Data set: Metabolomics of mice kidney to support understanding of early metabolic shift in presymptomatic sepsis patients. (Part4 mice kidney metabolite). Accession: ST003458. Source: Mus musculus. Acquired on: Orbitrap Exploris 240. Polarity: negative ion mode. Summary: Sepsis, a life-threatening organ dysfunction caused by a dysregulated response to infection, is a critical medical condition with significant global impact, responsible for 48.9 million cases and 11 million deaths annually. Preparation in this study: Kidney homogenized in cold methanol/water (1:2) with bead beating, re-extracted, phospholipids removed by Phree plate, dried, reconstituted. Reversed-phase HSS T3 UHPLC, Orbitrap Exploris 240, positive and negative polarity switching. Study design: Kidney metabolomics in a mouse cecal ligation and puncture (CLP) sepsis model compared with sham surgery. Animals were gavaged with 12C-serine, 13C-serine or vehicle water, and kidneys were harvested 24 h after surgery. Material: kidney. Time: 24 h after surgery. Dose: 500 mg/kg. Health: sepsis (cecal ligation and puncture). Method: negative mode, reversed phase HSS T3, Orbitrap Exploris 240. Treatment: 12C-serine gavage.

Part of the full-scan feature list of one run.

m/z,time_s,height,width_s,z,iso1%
459.996,304,2.9e5,3,1,20
294.086,304,1.5e5,2,-,-
500.999,304,1.2e5,2,-,-
682.072,304,1.1e5,3,-,-
229.937,304,1.1e5,5,-,-
145.051,304,9.5e4,3,-,-
345.178,304,6.0e4,6,-,-
315.168,304,5.9e4,7,-,-
476.040,304,5.6e4,3,-,-
484.936,305,1.9e5,3,-,-
332.146,305,1.6e5,3,-,-
415.231,305,1.4e5,5,-,-
486.933,305,1.2e5,3,-,-
485.943,305,1.1e5,3,-,-
428.059,305,9.8e4,3,-,-
449.967,305,8.8e4,3,-,-
427.915,305,7.5e4,5,-,-
504.994,305,6.9e4,3,-,-
559.922,305,6.8e4,3,-,-
391.938,305,3.6e5,5,-,-
401.967,305,1.9e5,3,-,-
386.139,305,1.8e5,3,-,-
386.154,305,1.1e5,3,-,-
127.870,306,1.8e5,3,-,-
357.250,306,1.2e5,4,-,-
267.099,307,3.9e5,3,1,13
282.084,307,2.4e5,3,-,-
372.189,307,1.1e5,3,-,-
354.107,307,3.2e5,3,1,11
332.031,307,3.1e5,3,-,-
311.974,307,2.8e5,3,-,-
322.003,307,2.5e5,3,-,-
313.971,307,2.0e5,3,-,-
381.126,307,1.8e5,3,-,-
329.183,307,1.6e5,3,-,-
318.131,307,1.6e5,3,-,-
426.272,307,1.2e5,4,1,25
330.167,308,3.5e5,3,-,-
300.042,308,2.0e5,3,-,-
290.013,308,1.7e5,3,-,-
301.050,308,1.6e5,3,-,-
288.157,308,1.6e5,3,-,-
291.021,308,1.4e5,3,-,-
428.215,308,1.3e5,2,-,-
326.997,308,1.3e5,3,-,-
488.158,308,1.1e5,3,-,-
329.983,308,1.1e5,3,-,-
317.094,308,9.0e4,3,-,-
414.034,308,8.5e4,3,-,-
404.006,308,8.4e4,3,-,-
344.052,308,7.4e4,3,-,-
348.995,308,6.9e4,3,-,-
334.023,308,6.0e4,3,-,-
359.194,309,6.8e4,3,-,-
407.205,309,5.8e4,3,-,-
294.110,310,2.5e5,3,-,-
344.076,310,2.1e5,3,1,12
316.151,310,1.2e5,3,-,-
359.947,311,3.4e5,3,1,15
369.976,311,1.4e5,3,-,-
349.075,311,1.2e5,3,-,-
380.005,311,8.6e4,3,-,-
360.141,311,8.2e4,3,-,-
272.125,311,7.8e4,3,-,-
251.079,311,4.3e5,3,-,-
485.285,311,2.2e5,3,-,-
458.262,311,1.5e5,3,-,-
343.198,311,9.7e4,3,-,-
396.001,311,8.9e4,3,-,-
385.972,311,8.8e4,3,-,-
375.944,311,7.0e4,3,-,-
182.046,311,6.2e4,3,-,-
132.868,312,2.7e5,27,-,-
396.026,312,7.4e4,5,-,-
375.968,312,6.6e4,3,-,-
134.865,313,2.2e5,26,-,-
373.173,313,1.6e5,3,-,-
197.902,313,1.5e5,26,-,-
157.872,313,1.2e5,26,-,-
255.822,313,8.7e4,25,-,-
257.819,313,7.8e4,25,-,-
357.225,313,7.1e4,3,-,-
571.321,313,7.1e4,3,-,-
163.847,313,6.9e4,13,-,-
385.257,313,6.6e4,3,-,-
217.866,313,3.3e5,16,-,-
484.289,313,1.7e5,3,-,-
207.837,313,1.7e5,14,-,-
221.842,313,1.5e5,24,-,-
195.811,313,7.6e4,12,-,-
308.125,314,3.3e5,3,1,14
402.113,314,2.5e5,3,-,-
324.097,314,1.4e5,3,-,-
351.116,314,7.6e4,3,-,-
288.120,314,7.1e4,3,-,-
334.980,314,6.7e4,3,-,-
162.839,315,4.5e5,27,1,3
313.971,315,4.2e5,3,-,-
371.071,315,1.8e5,2,-,-
286.026,315,1.5e5,3,-,-
287.034,315,1.4e5,3,-,-
187.861,315,1.2e5,26,-,-
275.997,315,1.1e5,3,-,-
277.005,315,8.3e4,3,-,-
329.220,315,8.1e4,3,-,-
389.990,315,7.5e4,3,-,-
143.119,315,6.6e4,3,-,-
289.034,315,6.4e4,3,-,-
400.019,315,6.3e4,3,-,-
102.934,315,5.8e4,81,-,-
315.968,315,5.7e4,3,-,-
142.051,315,4.1e5,3,-,-
286.973,315,1.4e5,3,-,-
558.290,315,1.0e5,3,-,-
276.945,315,1.0e5,3,-,-
197.808,315,8.7e4,14,-,-
821.907,315,8.4e4,3,2,94
231.947,315,7.5e4,3,-,-
374.157,315,6.8e4,3,-,-
266.090,315,5.8e4,3,-,-
281.114,316,3.0e5,3,-,-
155.874,316,1.6e5,27,-,-
355.198,316,6.8e4,3,-,-
329.183,316,5.6e4,3,-,-
127.870,317,3.0e5,13,-,-
137.899,317,2.5e5,25,-,-
219.845,317,2.0e5,24,-,-
205.840,317,1.7e5,13,-,-
170.871,317,1.5e5,25,-,-
307.856,317,9.7e4,26,-,-
231.871,317,7.7e4,24,-,-
161.850,317,7.7e4,10,-,-
219.863,317,6.0e4,15,-,-
209.834,317,5.8e4,13,-,-
199.899,317,5.7e4,25,-,-
239.903,317,1.6e5,26,-,-
321.985,318,3.8e5,3,-,-
375.968,318,2.3e5,3,-,-
385.997,318,1.7e5,3,-,-
331.178,318,1.5e5,3,-,-
396.026,318,1.4e5,3,-,-
429.210,318,1.2e5,3,-,-
377.965,318,1.2e5,3,-,-
367.990,318,9.9e4,3,-,-
361.955,318,8.0e4,3,-,-
332.014,319,2.3e5,3,-,-
323.982,319,1.3e5,3,-,-
531.222,319,1.3e5,3,1,25
155.119,319,9.6e4,3,-,-
385.257,319,6.6e4,3,-,-
322.993,319,6.4e4,3,-,-
343.199,319,6.3e4,3,-,-
375.982,319,5.6e4,3,-,-
342.002,319,3.9e5,3,-,-
520.176,319,3.0e5,3,-,-
352.030,319,2.7e5,3,-,-
530.205,319,2.5e5,3,-,-
341.013,319,2.0e5,3,-,-
315.065,319,1.6e5,3,-,-
305.036,319,1.4e5,3,-,-
343.010,319,1.1e5,3,-,-
359.230,319,1.0e5,3,-,-
314.057,319,9.7e4,3,-,-
400.232,319,8.3e4,3,1,27
363.011,319,7.7e4,3,-,-
487.278,319,7.6e4,3,-,-
317.065,319,7.3e4,3,-,-
304.028,319,6.8e4,5,-,-
331.109,319,6.3e4,3,-,-
460.995,319,5.9e4,3,-,-
428.050,319,5.7e4,3,-,-
407.933,320,1.4e5,3,-,-
346.162,320,1.3e5,3,-,-
427.991,320,1.3e5,3,-,-
351.056,320,9.2e4,3,-,-
478.267,320,8.6e4,3,-,-
397.061,321,3.8e5,3,-,-
295.094,321,2.7e5,3,-,-
290.118,321,2.0e5,3,-,-
277.083,321,1.2e5,3,-,-
357.214,321,1.2e5,3,-,-
382.993,321,1.1e5,3,-,-
387.189,321,9.5e4,3,-,-
417.962,321,8.7e4,3,-,-
409.930,321,8.4e4,3,-,-
415.184,321,6.2e4,3,-,-
309.109,321,4.5e5,3,1,15
468.294,321,1.2e5,3,-,-
131.035,321,8.9e4,3,-,-
414.983,321,8.0e4,3,-,-
366.167,321,7.2e4,3,-,-
277.119,321,6.2e4,3,-,-
387.225,322,1.1e5,3,-,-
316.152,322,7.6e4,5,-,-
288.145,322,6.5e4,3,-,-
312.095,323,4.5e5,3,1,11
390.954,323,2.5e5,3,-,-
482.174,323,2.4e5,3,-,-
302.066,323,2.1e5,3,-,-
188.093,323,1.9e5,3,-,-
419.179,323,1.7e5,3,-,-
301.131,323,1.7e5,3,1,18
392.951,323,1.6e5,3,-,-
411.012,323,1.3e5,3,-,-
266.090,323,1.0e5,3,-,-
478.162,323,8.8e4,3,-,-
134.988,323,8.4e4,26,-,-
304.063,323,7.8e4,2,-,-
465.184,323,6.3e4,3,-,-
182.897,323,5.7e4,25,-,-
400.983,323,1.6e5,3,-,-
459.930,323,5.7e4,3,-,-
128.878,324,1.3e5,26,-,-
326.830,324,7.8e4,24,-,-
373.221,324,7.4e4,3,-,-
371.071,324,6.7e4,2,-,-
397.061,325,2.3e5,3,-,-
229.874,325,2.2e5,26,-,-
185.845,325,1.0e5,25,-,-
314.937,326,9.7e4,3,-,-
238.858,326,8.5e4,26,-,-
304.908,326,8.1e4,3,-,-
268.932,326,7.3e4,3,-,-
278.046,326,7.1e4,3,-,-
324.966,326,6.2e4,3,-,-
306.905,326,6.2e4,3,-,-
343.198,326,5.8e4,3,-,-
160.842,326,4.5e5,27,-,-
389.984,326,3.4e5,3,1,15
288.989,326,2.3e5,3,-,-
400.013,326,2.1e5,3,-,-
278.960,326,1.7e5,3,-,-
410.042,326,1.7e5,3,-,-
74.025,326,1.1e5,3,-,-
233.963,326,1.0e5,3,-,-
269.940,326,9.1e4,3,-,-
323.982,326,8.4e4,3,-,-
189.858,326,8.2e4,26,-,-
243.991,326,7.9e4,3,-,-
365.044,326,6.5e4,3,-,-
402.010,326,6.4e4,3,-,-
221.093,326,6.2e4,3,-,-
357.961,327,4.1e5,3,-,-
359.958,327,2.6e5,3,-,-
321.985,327,2.2e5,3,-,-
389.187,327,1.6e5,3,-,-
332.014,327,1.2e5,3,-,-
288.157,327,7.5e4,3,-,-
336.157,328,2.8e5,3,1,16
274.141,328,1.5e5,3,-,-
172.868,328,1.1e5,25,-,-
446.139,328,1.1e5,3,-,-
388.172,328,1.0e5,3,-,-
167.928,328,8.2e4,24,-,-
257.914,328,7.7e4,25,-,-
368.123,328,7.4e4,3,-,-
240.855,328,5.7e4,25,-,-
221.947,328,2.7e5,26,-,-
126.881,328,2.1e5,26,-,-
180.900,328,1.9e5,25,-,-
211.918,328,1.6e5,25,-,-
183.848,328,1.6e5,26,-,-
549.305,328,1.1e5,3,-,-
248.887,328,6.8e4,24,-,-
193.877,328,6.4e4,24,-,-
197.890,328,5.8e4,24,-,-
136.910,329,1.9e5,25,-,-
336.859,329,1.9e5,26,-,-
359.183,329,1.6e5,3,-,-
180.973,329,1.6e5,26,-,-
177.957,329,1.4e5,26,-,-
256.955,329,1.2e5,25,-,-
170.833,329,1.0e5,26,-,-
123.902,329,7.8e4,26,-,-
338.183,329,6.4e4,3,-,-
172.830,329,6.3e4,28,-,-
138.907,329,6.1e4,26,-,-
527.368,329,5.7e4,3,-,-
499.705,330,7.6e4,3,-,-
112.040,330,5.9e4,3,-,-
307.016,330,2.3e5,5,-,-
416.129,330,2.2e5,3,-,-
338.113,330,1.9e5,3,-,-
302.136,330,1.9e5,4,-,-
318.167,330,1.8e5,3,-,-
308.125,330,1.6e5,3,-,-
321.001,330,1.4e5,3,-,-
363.050,330,1.3e5,3,-,-
340.128,330,1.1e5,3,-,-
275.125,330,1.0e5,3,-,-
386.118,330,9.4e4,3,-,-
376.011,330,9.1e4,3,-,-
309.013,330,8.0e4,3,-,-
315.049,330,6.9e4,3,-,-
548.132,330,6.1e4,3,-,-
434.139,331,4.5e5,3,-,-
475.983,331,3.8e5,3,1,33
558.161,331,3.6e5,3,-,-
273.054,331,3.3e5,4,-,-
400.178,331,3.2e5,3,-,-
85.030,331,2.8e5,3,-,-
337.128,331,2.7e5,3,1,12
255.044,331,2.7e5,3,-,-
352.100,331,2.6e5,3,-,-
394.162,331,2.5e5,3,-,-
442.173,331,2.5e5,3,-,-
299.992,331,2.5e5,4,1,11
513.163,331,1.8e5,3,-,-
512.156,331,1.7e5,3,-,-
360.177,331,1.6e5,3,-,-
603.107,331,1.5e5,3,-,-
436.135,331,1.2e5,3,-,-
263.026,331,1.1e5,3,-,-
480.145,331,1.1e5,3,-,-
296.987,331,1.0e5,3,-,-
386.039,331,1.0e5,3,-,-
307.986,331,7.9e4,3,-,-
457.146,331,7.6e4,3,-,-
305.989,331,7.4e4,3,-,-
161.046,331,7.2e4,6,-,-
298.984,331,7.1e4,3,-,-
330.167,331,7.0e4,3,-,-
188.093,331,6.1e4,3,-,-
129.019,332,4.2e5,3,-,-
297.995,332,4.0e5,4,-,-
616.290,332,3.9e5,3,-,-
297.122,332,3.2e5,3,-,-
435.147,332,3.1e5,3,-,-
489.167,332,3.0e5,3,-,-
513.129,332,2.7e5,3,-,-
154.089,332,2.4e5,3,-,-
414.212,332,2.3e5,3,-,-
304.079,332,2.1e5,3,-,-
171.116,332,2.0e5,3,-,-
288.157,332,1.5e5,5,-,-
326.060,332,1.4e5,4,-,-
240.109,332,1.1e5,3,-,-
301.152,332,1.0e5,5,-,-
357.214,332,9.4e4,4,-,-
302.080,332,8.6e4,3,-,-
429.977,332,6.3e4,3,-,-
345.025,332,5.9e4,3,-,-
433.133,332,5.8e4,3,-,-
316.188,332,3.4e5,8,1,16
274.141,332,3.0e5,4,-,-
310.118,332,2.9e5,3,-,-
357.225,332,2.4e5,3,-,-
261.146,332,2.2e5,3,-,-
375.138,332,2.1e5,3,-,-
388.134,332,1.8e5,3,-,-
386.006,332,1.3e5,3,-,-
388.174,332,1.1e5,3,-,-
312.115,332,1.0e5,3,-,-
316.038,332,9.4e4,3,-,-
299.119,332,9.2e4,3,-,-
331.030,332,8.5e4,3,-,-
332.183,332,7.4e4,3,-,-
369.100,332,7.3e4,3,-,-
463.982,332,7.2e4,3,-,-
723.309,332,7.2e4,3,-,-
453.170,333,2.2e5,3,-,-
435.112,333,2.0e5,2,-,-
426.089,333,2.0e5,2,-,-
392.128,333,1.7e5,2,-,-
427.096,333,1.5e5,3,-,-
434.122,333,1.1e5,3,-,-
504.105,333,9.9e4,4,-,-
402.149,333,9.9e4,5,-,-
505.113,333,7.7e4,2,-,-
505.079,333,6.7e4,2,-,-
371.266,334,3.9e5,3,-,-
324.133,334,1.5e5,5,-,-
316.151,334,1.4e5,4,-,-
362.139,334,1.2e5,3,-,-
365.159,334,1.2e5,3,-,-
572.244,334,1.1e5,2,-,-
375.188,334,5.9e4,4,-,-
294.122,334,5.9e4,3,-,-
418.039,334,4.4e5,3,-,-
232.931,334,3.3e5,7,1,13
467.933,334,3.3e5,5,1,29
383.151,334,2.9e5,3,-,-
497.063,334,2.6e5,3,-,-
373.209,334,2.5e5,3,-,-
188.941,334,2.4e5,7,1,15
351.144,334,2.3e5,3,-,-
661.134,334,2.3e5,3,1,42
426.072,334,2.2e5,3,1,45
587.006,334,2.1e5,3,1,41
213.124,334,2.0e5,7,-,-
318.167,334,1.8e5,3,-,-
318.010,334,1.7e5,4,1,21
118.993,334,1.6e5,111,-,-
383.116,334,1.6e5,3,-,-
229.937,334,1.5e5,6,-,-
143.952,334,1.4e5,3,-,-
185.947,334,1.4e5,3,-,-
315.167,334,1.3e5,4,-,-
395.170,334,1.3e5,4,-,-
432.225,334,1.2e5,3,-,-
